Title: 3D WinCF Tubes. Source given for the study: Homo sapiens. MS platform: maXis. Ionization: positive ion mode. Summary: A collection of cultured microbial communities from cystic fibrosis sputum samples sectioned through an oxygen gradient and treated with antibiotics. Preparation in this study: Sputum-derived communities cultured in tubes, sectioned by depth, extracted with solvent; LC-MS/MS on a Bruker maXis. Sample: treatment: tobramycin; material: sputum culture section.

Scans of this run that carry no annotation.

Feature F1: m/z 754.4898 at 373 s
159.0343=0.070,
183.0733=0.083,
184.0714=0.228,
245.2273=0.074,
285.1413=0.065,
337.2430=0.058,
433.2545=0.069,
433.7967=0.070,
437.1933=1.000,
437.2776=0.063,
438.1958=0.431,
438.2505=0.082,
438.2786=0.077,
438.9041=0.054,
439.1924=0.100,
439.2289=0.068,
440.2085=0.055,
453.1755=0.088,
453.8167=0.058,
459.1766=0.059,
496.3358=0.082,
519.8401=0.079,
567.1107=0.076,
577.8978=0.059,
581.1710=0.058,
694.9903=0.054,
695.3834=0.076,
711.0549=0.068

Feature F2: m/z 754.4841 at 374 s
130.0592=0.087,
160.0337=0.055,
184.0744=0.291,
185.0719=0.100,
216.9210=0.076,
303.2336=0.093,
316.1906=0.105,
317.3298=0.064,
353.2126=0.068,
392.3033=0.057,
393.2567=0.091,
400.9095=0.064,
437.1915=1.000,
437.2810=0.061,
438.1986=0.434,
438.2757=0.068,
439.1972=0.111,
440.9640=0.057,
447.9415=0.057,
456.1765=0.073,
465.0696=0.083,
519.1155=0.066,
605.9954=0.058,
622.0777=0.062,
626.6523=0.059,
639.0538=0.076,
651.2826=0.059,
671.0165=0.062

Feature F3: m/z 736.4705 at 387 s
99.0819=0.148,
183.1002=0.134,
184.0718=0.492,
185.0722=0.114,
264.3023=0.137,
295.8333=0.159,
319.2269=0.123,
322.2741=0.337,
338.1855=0.169,
341.2631=0.134,
376.9167=0.132,
378.1837=0.121,
413.0679=0.125,
419.1990=0.125,
426.2655=0.155,
431.1138=0.121,
437.1938=1.000,
437.2679=0.128,
438.1928=0.171,
440.2138=0.112,
440.7299=0.121,
454.1852=0.130,
525.7759=0.112,
599.5043=0.118,
604.2493=0.132,
648.3027=0.118,
695.9705=0.123,
703.0417=0.155

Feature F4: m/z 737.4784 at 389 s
104.1067=0.120,
133.0023=0.137,
155.0535=0.106,
166.0592=0.093,
184.0778=0.095,
192.8537=0.085,
231.1018=0.118,
274.9689=0.095,
280.2216=0.154,
311.1278=0.120,
313.2880=0.104,
322.2708=0.152,
324.1612=0.121,
358.2775=0.093,
361.2355=0.161,
436.3133=0.165,
437.1150=0.095,
437.1935=1.000,
438.1967=0.446,
439.2021=0.222,
473.2022=0.097,
492.0713=0.120,
515.1777=0.135,
546.1478=0.110,
556.4579=0.087,
580.9648=0.114,
732.5928=0.175,
734.1054=0.087

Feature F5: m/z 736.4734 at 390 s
151.0084=0.077,
176.0626=0.086,
184.0725=0.321,
184.0941=0.110,
184.1669=0.085,
225.1721=0.069,
247.0861=0.099,
290.0089=0.092,
298.2350=0.070,
313.2775=0.093,
322.2711=0.069,
330.2307=0.080,
337.2685=0.069,
351.1457=0.079,
380.9410=0.103,
431.1344=0.076,
431.1964=0.076,
436.1805=0.080,
437.1924=1.000,
438.1943=0.189,
473.1894=0.068,
473.2888=0.094,
477.1672=0.075,
483.2395=0.073,
499.1875=0.073,
558.2930=0.076,
578.3136=0.076,
592.5838=0.070

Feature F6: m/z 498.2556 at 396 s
121.1009=0.114,
124.9378=0.089,
135.0435=0.133,
135.1129=0.110,
156.0998=0.118,
162.0542=0.108,
164.9237=0.131,
167.9782=0.171,
178.0994=0.091,
184.0714=1.000,
185.0805=0.110,
202.9792=0.106,
205.1003=0.106,
208.9270=0.116,
224.1650=0.108,
225.0915=0.089,
252.1455=0.116,
275.9455=0.104,
290.2120=0.112,
313.2694=0.110,
317.2162=0.091,
338.8657=0.091,
371.1615=0.125,
424.3509=0.118,
456.2335=0.097,
457.2338=0.089,
483.1214=0.097,
498.2580=0.197

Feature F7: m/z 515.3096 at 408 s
104.1061=0.207,
129.0523=0.058,
146.9865=0.111,
155.9211=0.082,
164.9902=0.064,
175.0407=0.064,
191.1021=0.064,
197.0894=0.063,
229.1569=0.067,
236.0081=0.077,
280.1619=0.063,
312.3073=0.057,
313.2717=0.099,
314.2741=0.067,
317.1314=0.058,
324.2759=0.066,
327.2358=0.061,
371.1656=0.063,
372.1428=0.075,
379.3637=0.063,
386.8260=0.072,
433.1677=0.090,
435.3175=0.058,
436.9199=0.063,
459.2494=1.000,
460.2563=0.124,
498.4240=0.064,
512.2404=0.058

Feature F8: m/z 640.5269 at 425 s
98.9850=0.095,
101.0942=0.108,
102.0984=0.070,
119.0837=0.092,
125.0350=0.067,
143.0096=0.071,
143.9526=0.108,
156.0626=0.078,
168.0684=0.071,
199.0717=0.783,
200.0759=0.152,
226.0853=0.095,
234.0424=0.071,
242.2833=0.613,
243.1041=0.101,
243.2883=0.196,
244.1017=0.071,
299.1613=1.000,
300.1645=0.137,
301.1658=0.070,
302.1647=0.082,
321.1406=0.085,
351.2612=0.091,
399.2521=0.650,
400.2527=0.159,
401.2534=0.068,
465.2880=0.081,
481.0658=0.068

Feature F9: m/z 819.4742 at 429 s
109.0959=0.089,
119.0468=0.077,
126.0908=0.078,
172.1180=0.084,
184.0720=1.000,
184.1185=0.073,
185.0766=0.197,
224.0937=0.062,
316.9615=0.064,
321.1463=0.129,
334.2164=0.061,
346.8640=0.077,
360.9201=0.061,
421.2329=0.800,
422.2344=0.211,
423.6921=0.061,
563.2924=0.070,
565.9564=0.063,
597.2191=0.061,
597.7730=0.064,
620.6702=0.065,
632.5676=0.068,
635.2202=0.068,
639.2787=0.064,
677.6442=0.065,
704.2389=0.113,
720.4414=0.059,
817.6807=0.084

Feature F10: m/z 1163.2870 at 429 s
104.1108=0.136,
229.1419=0.119,
242.2079=0.089,
242.2839=1.000,
243.0315=0.117,
243.2877=0.289,
250.9193=0.132,
322.2530=0.081,
421.0979=0.098,
421.2349=0.089,
467.2196=0.098,
514.5239=0.079,
615.0325=0.089,
631.0637=0.081,
639.1742=0.079,
642.0521=0.096,
667.5237=0.089,
725.5460=0.091,
726.2903=0.081,
768.5226=0.153,
769.7299=0.104,
795.6331=0.079,
803.0347=0.089,
922.0048=0.132,
922.9942=0.160,
923.5878=0.096,
1045.3319=0.083,
1126.2780=0.115

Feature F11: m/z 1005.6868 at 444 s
104.1077=0.070,
184.0731=0.069,
184.1021=0.023,
368.1194=0.028,
461.1635=0.032,
482.3352=0.030,
486.3424=0.024,
506.3646=0.039,
506.8242=0.023,
516.7037=0.022,
521.5045=0.023,
524.3701=1.000,
525.3768=0.423,
526.2814=0.046,
526.3755=0.046,
527.2855=0.031,
527.3864=0.040,
546.3497=0.119,
546.4080=0.033,
548.3566=0.023,
570.2913=0.026,
629.5710=0.022,
725.2937=0.026,
726.5469=0.022,
796.4346=0.026,
810.6228=0.031,
821.2066=0.029,
941.5416=0.023

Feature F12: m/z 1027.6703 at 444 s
104.1047=0.085,
112.0705=0.091,
184.0735=0.096,
332.6843=0.089,
418.8204=0.078,
442.9150=0.085,
449.3621=0.092,
456.1358=0.082,
482.3395=0.075,
487.2779=0.118,
488.2732=0.124,
524.3753=0.134,
526.3639=0.124,
538.4542=0.082,
546.3525=1.000,
546.4777=0.108,
547.3547=0.800,
547.4260=0.077,
548.3532=0.084,
583.3340=0.106,
653.4600=0.099,
704.8875=0.087,
725.5656=0.092,
780.5656=0.108,
802.1613=0.094,
810.0173=0.077,
946.0316=0.101,
968.4857=0.087

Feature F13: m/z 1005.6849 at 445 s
86.0960=0.052,
104.1052=0.074,
184.0730=0.059,
377.0439=0.055,
457.1382=0.045,
457.2530=0.047,
482.3351=0.061,
489.4950=0.045,
491.7537=0.045,
506.3687=0.057,
507.3722=0.059,
522.4763=0.051,
523.1808=0.060,
523.9950=0.045,
524.3709=1.000,
524.4216=0.114,
524.5888=0.074,
525.3748=0.411,
526.2819=0.182,
526.3785=0.046,
527.3585=0.048,
528.1358=0.055,
546.3485=0.215,
547.3558=0.092,
548.4449=0.046,
724.2982=0.052,
752.6185=0.050,
778.4786=0.045

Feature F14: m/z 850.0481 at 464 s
80.9426=0.138,
184.0743=1.000,
204.0791=0.109,
207.8997=0.114,
270.1611=0.114,
323.2707=0.111,
329.1587=0.114,
339.2827=0.122,
352.3051=0.109,
353.3210=0.118,
355.0790=0.131,
369.2454=0.147,
400.9808=0.140,
431.8529=0.136,
502.3101=0.120,
576.5092=0.118,
612.4567=0.111,
629.1423=0.125,
649.3512=0.122,
661.5952=0.154,
661.6874=0.129,
662.6007=0.147,
666.5026=0.149,
671.5465=0.118,
728.5632=0.129,
737.0707=0.131,
739.5986=0.125,
808.0117=0.285

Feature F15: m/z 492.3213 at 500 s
79.0596=0.119,
95.0107=0.096,
133.0847=0.112,
140.8143=0.098,
149.0215=0.096,
149.1308=0.114,
150.0863=0.139,
153.0672=0.091,
174.1291=0.089,
212.1400=0.141,
216.0871=0.110,
221.1630=0.114,
239.7390=0.131,
251.0474=0.270,
252.0459=0.123,
292.1928=0.092,
302.1817=0.096,
307.1091=0.854,
308.1091=0.116,
322.3454=0.185,
348.1272=0.094,
362.2578=0.137,
363.1696=1.000,
364.1792=0.281,
420.2360=0.179,
467.3608=0.100,
475.3031=0.116,
489.3101=0.110

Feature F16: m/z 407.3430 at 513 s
71.9281=0.053,
86.0924=0.083,
124.9975=0.043,
133.0871=0.044,
141.0645=0.036,
173.1322=0.045,
182.0788=0.107,
183.0928=0.043,
184.0724=0.128,
185.0771=0.039,
190.1633=0.047,
195.0931=0.046,
196.0964=0.088,
209.0995=0.033,
209.2030=0.034,
210.1039=0.037,
211.9520=0.043,
264.2669=0.085,
265.2728=0.032,
285.1513=0.034,
286.8221=0.041,
295.3104=0.035,
299.9366=0.043,
368.0469=0.035,
384.0511=0.034,
390.3093=0.043,
397.9890=0.039,
407.3422=1.000

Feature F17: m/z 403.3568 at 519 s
95.0868=0.625,
97.0993=0.428,
119.1358=0.562,
123.0800=0.581,
123.1130=0.473,
137.0934=0.554,
141.1331=0.482,
148.0738=0.884,
149.0703=0.473,
157.9832=0.518,
159.1159=0.536,
182.0834=0.482,
184.0731=1.000,
185.0799=0.581,
195.0852=0.562,
197.1312=0.500,
214.0961=0.473,
216.1253=0.464,
241.1942=0.473,
241.2374=0.518,
260.0281=0.420,
264.2959=0.581,
272.9850=0.473,
283.2580=0.500,
283.3350=0.661,
327.3005=0.455,
367.3327=0.589,
385.3447=0.821

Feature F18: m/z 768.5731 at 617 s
120.0873=0.090,
120.9681=0.081,
146.9821=0.143,
164.0076=0.333,
175.1433=0.081,
184.0730=1.000,
185.0762=0.178,
195.0075=0.123,
219.1606=0.090,
255.1691=0.077,
268.2695=0.088,
341.2985=0.087,
407.0301=0.091,
467.3668=0.104,
506.3637=0.090,
563.5373=0.166,
577.5043=0.119,
605.5457=0.088,
625.5156=0.250,
627.5327=0.554,
628.5355=0.201,
629.5432=0.096,
630.5540=0.098,
709.5082=0.241,
710.5115=0.104,
711.5235=0.108,
724.4837=0.082,
768.5813=0.224

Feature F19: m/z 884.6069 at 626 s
81.0642=0.028,
101.0625=0.033,
123.1151=0.033,
127.1420=0.027,
132.0982=0.030,
154.9792=0.032,
184.0724=0.041,
184.1344=0.028,
216.1602=0.028,
269.2240=0.040,
283.0183=0.053,
305.9765=0.087,
306.9866=0.058,
441.3600=0.027,
455.3167=0.028,
558.1846=0.027,
627.5026=0.032,
628.5299=0.028,
733.7442=0.028,
770.4517=0.031,
821.6735=0.028,
826.2440=0.028,
826.6840=0.042,
860.1423=0.029,
880.4871=0.035,
881.4689=0.035,
881.7655=0.035,
884.6053=1.000

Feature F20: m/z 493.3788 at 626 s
68.9650=0.088,
185.1230=0.091,
196.0969=0.090,
212.2442=0.085,
305.7827=0.097,
309.1063=0.117,
309.3480=0.096,
328.8124=0.121,
365.1650=0.246,
383.9613=0.105,
405.3249=1.000,
405.4299=0.127,
406.3290=0.470,
421.2484=0.175,
433.3210=0.516,
434.3263=0.298,
435.3295=0.105,
451.3368=0.172,
451.4058=0.105,
452.3297=0.243,
452.3637=0.094,
454.3258=0.185,
454.3603=0.085,
455.3209=0.102,
473.2539=0.087,
491.3614=0.088,
491.4319=0.138,
493.3831=0.161

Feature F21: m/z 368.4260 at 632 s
95.0824=0.102,
111.0814=0.116,
116.0810=0.096,
117.0640=0.135,
125.0682=0.109,
145.0995=0.076,
150.0620=0.107,
157.0998=0.109,
187.0918=0.073,
195.1045=0.120,
206.1948=0.100,
223.1779=0.109,
237.1177=0.080,
268.2139=0.107,
285.1311=0.135,
303.0463=0.104,
304.1928=0.142,
313.1858=0.069,
323.7174=0.169,
324.2040=0.087,
324.2613=0.111,
324.3239=0.269,
326.1253=0.104,
366.1844=0.151,
366.3175=0.084,
368.4232=1.000

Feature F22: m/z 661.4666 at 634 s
85.1140=0.125,
87.0418=0.111,
89.0595=0.098,
101.0686=0.116,
115.0745=0.112,
124.0921=0.123,
127.0861=0.098,
139.1423=0.095,
141.1284=0.102,
150.0768=0.116,
211.0889=0.114,
219.2194=0.100,
254.9373=0.104,
264.2717=0.114,
265.2663=0.104,
283.1878=0.114,
306.2629=0.098,
380.3051=0.095,
395.3051=0.120,
405.2299=0.267,
407.2668=0.107,
416.2253=0.098,
489.3550=0.257,
490.3591=0.095,
504.7413=0.105,
658.5773=0.098,
659.5215=0.151,
661.4643=1.000

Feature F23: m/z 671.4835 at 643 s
109.1040=0.140,
117.0854=0.124,
119.0840=0.184,
124.9992=0.114,
149.0481=0.118,
175.1509=0.112,
195.1459=0.114,
243.2480=0.120,
265.2561=0.120,
269.1912=0.109,
283.2642=0.169,
293.2088=0.138,
294.2213=0.116,
311.2993=0.109,
323.2452=0.118,
333.2177=0.163,
368.2600=0.109,
377.2134=0.110,
389.2382=0.153,
397.2658=0.107,
517.4173=0.118,
529.2678=0.112,
546.4305=0.114,
615.4974=0.132,
634.3475=0.132,
668.6168=0.130,
669.4738=0.130,
671.4859=1.000

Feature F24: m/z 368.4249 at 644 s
95.0784=0.051,
101.0683=0.043,
114.0886=0.033,
119.0878=0.051,
147.0117=0.037,
160.0308=0.049,
161.0559=0.048,
211.2028=0.044,
213.1108=0.049,
213.8515=0.024,
256.0839=0.036,
259.8609=0.038,
271.1647=0.047,
289.2844=0.042,
293.1516=0.031,
307.1221=0.039,
310.3145=0.024,
313.1819=0.022,
324.3258=0.075,
325.3258=0.107,
327.1452=0.033,
328.1527=0.041,
364.8044=0.024,
365.2791=0.042,
366.2714=0.019,
368.4244=1.000

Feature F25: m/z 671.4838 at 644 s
87.0504=0.126,
101.0564=0.142,
105.0661=0.126,
115.0785=0.132,
117.0832=0.142,
119.0861=0.122,
125.0903=0.118,
136.0594=0.110,
157.1171=0.114,
162.0514=0.112,
229.1438=0.140,
282.2981=0.118,
283.2274=0.112,
292.1552=0.116,
292.2979=0.110,
312.2890=0.130,
333.2207=0.140,
335.2267=0.114,
340.2901=0.200,
389.2362=0.212,
390.2340=0.196,
391.2619=0.138,
467.3690=0.132,
489.3361=0.114,
505.3969=0.118,
541.9139=0.116,
634.5026=0.120,
671.4878=1.000

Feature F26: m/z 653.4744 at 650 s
108.0869=0.120,
109.0957=0.118,
184.1396=0.122,
186.1276=0.101,
209.1537=0.103,
253.2701=0.101,
259.2044=0.146,
264.2650=0.144,
268.3015=0.223,
282.2747=0.090,
283.2776=0.090,
297.2740=0.105,
319.2121=0.105,
330.1868=0.124,
340.2461=0.112,
352.2560=0.129,
353.2416=0.101,
368.2447=0.114,
369.2753=0.101,
373.2395=0.146,
491.1494=0.101,
496.4678=0.112,
499.3864=0.120,
506.3492=0.090,
614.5925=0.103,
650.4493=0.097,
651.5466=0.140,
653.4762=1.000

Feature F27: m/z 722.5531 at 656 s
87.0413=0.074,
90.0793=0.073,
101.0666=0.057,
133.0849=0.065,
151.1478=0.063,
164.0125=0.064,
182.1225=0.074,
184.0720=0.531,
185.0367=0.072,
203.1221=0.092,
265.2502=0.074,
291.2155=0.060,
319.2022=0.057,
337.2668=0.058,
393.2093=0.091,
443.3297=0.065,
542.5013=0.107,
578.5231=0.077,
579.5239=0.107,
605.4718=0.061,
605.5488=0.212,
627.5311=0.088,
666.4805=0.353,
667.4904=0.082,
685.4315=0.058,
714.2762=0.058,
720.6349=0.062,
722.5539=1.000

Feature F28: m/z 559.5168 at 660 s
121.0635=0.092,
127.0881=0.074,
136.0061=0.104,
163.1388=0.074,
184.0722=0.068,
184.9822=0.075,
210.1352=0.104,
211.0410=0.081,
242.2878=0.101,
255.2385=0.089,
281.2904=0.068,
283.2603=0.090,
297.2878=0.084,
311.2852=0.090,
352.1851=0.069,
395.3241=0.072,
403.3082=0.081,
415.2436=0.080,
417.3486=0.071,
421.2317=0.086,
431.3566=0.068,
515.3134=0.145,
553.3199=0.077,
556.5369=0.072,
556.5806=0.114,
557.4178=0.074,
557.5840=0.155,
559.5165=1.000

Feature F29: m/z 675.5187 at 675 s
87.0411=0.132,
95.0824=0.065,
98.9197=0.068,
101.0725=0.066,
123.0710=0.079,
127.1510=0.067,
137.1399=0.065,
176.0651=0.073,
177.1622=0.102,
184.0714=0.210,
185.0770=0.099,
254.1221=0.064,
308.1790=0.099,
341.3037=0.093,
341.9206=0.071,
351.2477=0.068,
392.2448=0.064,
571.5594=0.071,
576.6080=0.064,
616.4772=0.076,
663.4780=0.068,
672.5516=0.067,
672.5963=0.084,
672.6457=0.089,
673.4954=0.507,
673.5965=0.064,
673.6376=0.072,
675.5183=1.000

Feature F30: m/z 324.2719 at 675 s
99.0146=0.067,
100.0141=0.065,
109.1021=0.085,
112.0207=0.129,
114.0361=0.101,
116.0510=0.063,
123.0358=0.049,
154.0674=0.082,
157.1047=0.085,
187.0892=0.096,
201.0438=0.046,
224.1471=0.075,
258.2616=0.041,
264.1310=0.052,
278.1888=0.040,
308.1162=0.054,
324.2720=1.000

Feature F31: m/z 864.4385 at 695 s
119.0858=0.345,
120.0901=0.118,
128.0807=0.116,
131.0357=0.111,
164.0314=0.188,
167.0545=0.154,
185.0987=0.138,
226.9443=0.125,
233.0247=0.129,
257.1860=0.150,
265.2661=0.127,
277.3108=0.150,
337.2245=0.120,
427.2467=0.190,
564.3398=0.136,
574.2953=0.122,
577.3099=0.118,
655.6977=0.134,
662.5311=0.111,
696.4055=0.113,
721.4739=0.206,
725.5558=0.147,
780.5377=0.156,
781.5568=0.111,
808.5898=0.152,
847.0983=0.150,
861.7289=0.118,
864.4387=1.000

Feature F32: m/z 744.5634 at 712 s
91.0511=0.172,
95.0863=0.152,
109.1063=0.146,
111.1150=0.231,
145.1164=0.157,
151.1533=0.144,
162.0820=0.139,
184.0132=0.146,
184.0734=1.000,
243.2111=0.146,
261.2218=0.136,
264.2705=0.339,
361.3657=0.157,
373.2898=0.208,
471.3490=0.167,
489.4380=0.144,
554.4434=0.162,
576.4897=0.149,
601.5150=0.602,
602.5201=0.236,
603.5339=0.787,
604.5398=0.427,
605.5501=0.309,
605.6377=0.149,
606.5574=0.182,
607.5731=0.242,
624.5139=0.162,
649.4672=0.190

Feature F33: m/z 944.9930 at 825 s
176.0621=0.255,
224.9270=0.341,
290.8178=0.208,
303.2222=0.197,
355.9964=0.255,
362.8476=0.208,
411.0694=0.249,
506.8007=0.272,
568.8005=0.197,
578.8189=0.197,
605.8760=0.185,
609.8163=0.220,
611.0441=0.347,
657.7441=0.266,
703.4985=0.197,
744.6925=0.364,
748.9351=0.220,
751.6395=0.214,
758.6332=0.411,
771.6536=0.197,
793.5240=0.202,
800.5389=0.208,
802.9817=0.231,
822.4585=0.173,
833.9742=0.295,
885.9658=0.283,
943.3535=0.243,
944.9881=1.000
